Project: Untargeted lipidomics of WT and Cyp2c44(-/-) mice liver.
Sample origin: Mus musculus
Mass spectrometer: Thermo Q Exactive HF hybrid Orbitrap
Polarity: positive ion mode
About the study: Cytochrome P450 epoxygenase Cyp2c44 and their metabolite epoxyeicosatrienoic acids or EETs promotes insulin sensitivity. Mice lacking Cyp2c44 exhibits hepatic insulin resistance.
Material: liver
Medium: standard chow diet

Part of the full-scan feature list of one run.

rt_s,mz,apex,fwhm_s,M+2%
90,407.1673,9.7e5,6,-
91,257.1382,6.3e6,11,-
91,362.1807,5.5e6,12,-
91,315.1801,5.3e6,16,-
91,350.1806,5.1e6,11,-
91,248.1491,5.0e6,16,-
91,388.1957,4.9e6,16,-
91,288.1441,4.7e6,11,-
91,381.1880,4.4e6,11,-
91,243.1226,4.0e6,16,-
91,251.1273,3.7e6,15,-
91,287.1487,3.6e6,19,-
91,232.1543,2.9e6,12,-
91,242.1385,2.7e6,11,-
91,394.2069,2.6e6,24,-
91,308.1701,2.5e6,13,-
91,306.1545,2.4e6,12,-
91,324.2015,2.4e6,11,-
91,533.3252,2.4e6,6,-
91,264.1440,2.0e6,9,-
91,317.1954,1.7e6,13,-
91,316.1390,1.7e6,11,-
91,211.0963,1.6e6,15,-
91,497.2346,1.6e6,21,-
91,218.1386,1.5e6,11,-
91,471.2194,1.5e6,14,-
91,266.1597,1.3e6,6,-
91,205.1220,1.2e6,16,-
91,473.2354,1.1e6,11,-
91,275.1491,1.1e6,9,-
91,323.0890,1.1e6,8,-
91,315.1638,1.0e6,11,-
91,483.2192,9.8e5,10,-
91,259.1175,9.8e5,6,-
91,334.1497,9.7e5,6,-
91,415.1720,9.4e5,7,-
91,478.2282,8.7e5,4,-
92,404.2273,8.3e6,24,-
92,299.1487,4.2e6,26,-
92,258.1336,3.7e6,13,-
